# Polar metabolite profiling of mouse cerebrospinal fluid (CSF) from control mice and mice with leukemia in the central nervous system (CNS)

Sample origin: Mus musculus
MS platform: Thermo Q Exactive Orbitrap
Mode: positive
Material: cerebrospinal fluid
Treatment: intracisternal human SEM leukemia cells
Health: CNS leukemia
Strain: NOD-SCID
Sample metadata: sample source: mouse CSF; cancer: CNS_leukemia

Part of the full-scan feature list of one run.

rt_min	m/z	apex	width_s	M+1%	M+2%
2.94	196.060	2.8e6	27	-	-
2.97	102.055	2.5e7	13	4	-
2.97	137.071	1.4e7	14	8	-
2.97	128.051	3.0e6	11	-	-
2.99	155.081	1.6e8	18	8	-
3.02	166.097	2.9e7	37	-	-
3.02	83.060	1.9e7	16	5	-
3.05	123.055	2.0e8	11	6	-
3.07	74.096	2.5e7	11	-	-
3.07	212.055	1.0e7	30	10	-
3.07	227.066	2.9e6	27	10	-
3.07	134.081	2.6e6	16	-	-
3.10	153.066	1.3e7	14	7	9
3.10	168.065	7.3e6	19	9	-
3.10	97.076	4.8e6	14	-	-
3.10	167.101	2.5e6	35	-	-
3.13	201.087	4.2e6	26	12	-
3.13	136.087	4.0e6	26	-	-
3.15	141.066	1.1e7	16	6	-
3.15	171.112	3.3e6	131	-	-
3.15	243.097	2.5e6	22	13	-
3.21	417.020	2.0e7	21	19	8
3.21	144.982	1.2e7	22	4	43
3.21	200.055	3.5e6	19	11	-
3.21	227.102	3.0e6	30	11	-
3.21	128.070	2.9e6	14	-	-
3.23	313.102	1.6e7	16	14	2
3.23	232.081	6.8e6	19	11	5
3.29	187.071	6.0e6	16	8	-
3.29	126.055	4.1e6	16	6	-
3.29	130.086	2.7e6	16	-	-
3.29	148.097	2.6e6	24	8	-
3.29	146.081	2.4e6	16	-	-
3.31	172.060	3.3e6	14	10	-
3.39	142.050	8.2e6	19	7	-
3.45	342.133	8.5e6	11	-	-
3.45	354.155	4.9e6	11	13	-
3.45	121.076	3.7e6	30	-	-
3.45	326.124	3.6e6	10	13	-
3.45	217.070	3.5e6	19	9	-
3.45	139.086	2.6e6	19	10	-
3.47	127.086	1.0e8	29	6	-
3.47	343.130	3.5e7	13	13	2
3.47	109.076	3.7e6	25	9	-
3.47	170.081	2.8e6	22	9	-
3.47	297.107	2.6e6	61	-	-
3.47	122.081	2.6e6	8	-	-
3.50	114.074	6.9e6	5	-	-
3.50	83.060	6.2e6	14	-	-
3.53	185.092	3.5e8	24	9	-
3.53	101.071	3.5e6	25	-	-
3.53	193.078	2.8e6	17	14	-
3.55	122.081	2.6e6	11	-	-
3.55	113.066	2.4e6	6	-	-
3.58	474.008	3.0e6	74	-	-
3.58	221.092	3.0e6	22	-	-
3.61	113.071	4.0e8	19	-	-
3.61	95.060	1.5e7	19	-	-
3.61	198.076	4.3e6	22	12	-
3.61	257.112	2.5e6	40	15	-
3.66	113.067	2.8e6	14	-	-
3.68	114.074	2.3e7	13	-	-
3.68	143.081	1.0e7	8	-	-
3.71	450.932	9.1e6	22	14	14
3.71	118.122	8.9e6	19	10	-
3.74	477.949	3.7e6	57	-	-
3.76	269.046	3.3e6	11	10	7
3.82	131.034	3.8e6	13	7	-
3.84	168.065	6.6e6	17	9	-
3.87	143.081	2.1e7	14	-	-
3.87	171.076	8.7e6	30	9	-
3.87	144.065	2.5e6	32	-	-
3.90	83.060	5.6e6	27	-	-
3.97	150.076	4.1e6	29	-	-
3.97	202.071	2.5e6	17	-	-
4.00	257.076	1.4e8	70	11	1
4.00	343.113	2.0e7	25	14	2
4.00	157.097	1.0e7	33	-	-
4.00	213.087	6.7e6	68	15	-
4.05	172.060	1.0e8	19	8	1
4.05	154.050	4.4e6	21	9	-
4.11	176.091	4.4e6	28	10	-
4.13	230.065	2.5e6	21	15	-
4.19	83.060	4.7e6	5	-	-
4.19	270.096	3.1e6	21	11	-
4.19	200.091	2.4e6	33	11	-
4.21	445.977	8.0e7	63	16	-
4.21	215.102	1.5e7	44	11	-
4.21	180.086	1.2e7	30	7	-
4.21	83.060	5.2e6	24	-	-
4.24	139.050	7.1e6	9	7	-
4.26	174.076	1.1e7	47	8	-
4.29	130.050	2.1e7	14	6	-
4.34	162.076	1.4e7	19	7	-
4.34	447.972	1.0e7	63	-	-
4.40	120.065	7.6e6	6	4	-
4.42	143.081	2.0e8	19	7	-
4.42	127.039	2.8e6	48	-	-
4.45	117.085	4.4e6	6	-	-
4.48	202.071	4.6e6	13	9	-
4.53	287.123	3.7e6	32	13	-
4.53	251.102	3.2e6	29	-	-
4.56	186.076	7.3e6	24	9	-
4.58	114.066	4.2e7	17	4	-
4.58	220.117	5.3e6	100	-	-
4.58	269.112	4.0e6	48	13	-
4.58	130.159	3.6e6	6	-	-
4.58	144.982	3.0e6	46	-	-
4.58	286.091	2.6e6	48	15	-
4.61	117.085	1.4e7	16	4	-
4.63	125.071	2.4e7	33	7	-
4.63	129.066	5.5e6	14	7	-
4.63	83.060	4.3e6	14	-	-
4.63	141.066	2.7e6	16	6	-
4.66	245.112	3.7e6	54	-	-
4.66	142.050	3.5e6	43	-	-
4.69	278.086	2.5e6	17	11	-
4.71	130.159	7.2e6	10	10	-
4.74	83.060	4.9e6	6	-	-
4.82	192.086	1.9e7	27	8	-
4.82	201.087	1.4e7	41	9	1
4.82	158.117	1.2e7	22	8	-
4.82	289.055	3.7e6	21	13	-
4.85	120.065	6.4e6	36	-	-
4.85	187.107	2.6e6	33	9	-
4.90	102.055	3.3e6	14	-	-
4.98	176.113	4.4e7	24	-	-
4.98	166.086	1.6e7	22	10	-
4.98	120.081	1.0e7	22	9	-
4.98	102.055	3.9e6	16	-	-
4.98	175.110	3.4e6	22	-	-
4.98	142.050	2.6e6	14	-	-
4.98	206.102	2.4e6	71	10	-
5.00	129.104	2.2e7	24	-	-
5.16	195.076	3.5e6	24	9	-
5.24	202.071	6.3e6	22	10	-
5.37	173.092	1.1e8	22	8	1
5.37	129.066	5.3e6	10	5	-
5.40	111.055	1.0e7	11	6	-
5.40	144.102	3.6e6	21	7	-
5.45	102.066	2.9e6	14	5	-
5.48	144.982	3.4e6	13	-	-
5.51	132.102	6.5e6	22	6	-
5.67	414.005	1.1e8	81	16	8
5.67	809.976	2.0e7	81	36	24
5.72	215.066	1.1e7	16	9	-
5.72	590.052	5.0e6	13	24	9
5.72	276.071	2.7e6	14	12	-
5.74	192.086	7.7e7	32	8	1
5.74	415.097	3.9e6	13	17	-
5.74	287.087	3.7e6	13	11	-
5.80	148.060	8.8e6	79	5	-
5.82	204.123	2.9e7	16	10	1
5.82	144.982	6.7e6	25	5	45
5.82	142.050	3.2e6	257	-	-
5.82	217.118	2.8e6	14	9	-
5.85	158.045	3.9e6	16	8	-
5.90	148.097	2.6e6	16	8	-
5.93	139.119	4.2e7	17	-	-
5.96	92.110	8.2e6	17	-	-
5.98	118.086	6.4e7	19	5	-
5.98	231.097	1.2e7	25	-	-
5.98	217.081	6.1e6	19	11	-
6.01	102.055	2.7e7	8	-	-
6.01	176.091	6.0e6	21	8	-
6.01	225.086	4.9e6	25	-	-
6.06	263.075	3.8e6	54	11	-
6.06	282.119	3.4e6	22	12	-
6.09	102.055	4.6e7	5	-	-
6.09	74.096	1.8e7	25	-	-
6.11	150.112	3.7e6	14	7	-
6.17	138.076	3.4e6	10	-	-
6.25	150.058	9.2e6	11	7	5
6.25	138.048	6.4e6	11	-	-
6.25	138.076	4.6e6	6	-	-
6.25	205.097	3.1e6	17	-	-
6.27	74.096	2.5e7	24	-	-
6.27	156.072	2.3e7	22	-	-
6.27	83.060	6.1e6	46	-	-
6.27	188.070	3.0e6	19	-	-
6.30	143.081	1.4e7	17	-	-
6.30	119.081	5.7e6	11	-	-
6.30	158.154	2.9e6	22	10	-
6.33	203.102	1.1e8	27	9	1
6.33	275.123	6.7e6	33	-	-
6.33	186.095	3.7e6	78	-	-
6.35	102.055	1.4e8	6	4	-
6.35	83.060	5.3e6	8	-	-
6.38	120.065	1.2e8	29	5	1
6.38	90.055	1.8e7	22	3	-
6.38	125.071	6.2e6	73	-	-
6.38	138.076	4.8e6	22	5	-
6.40	185.092	4.3e7	78	-	-
6.40	143.081	1.5e7	24	8	-
6.40	84.044	3.9e6	36	-	-
6.40	138.055	3.2e6	24	8	-
6.40	72.044	3.2e6	33	-	-
6.46	83.060	6.5e6	151	-	-
6.46	123.055	2.7e6	11	8	-
6.48	119.081	8.2e6	16	4	-
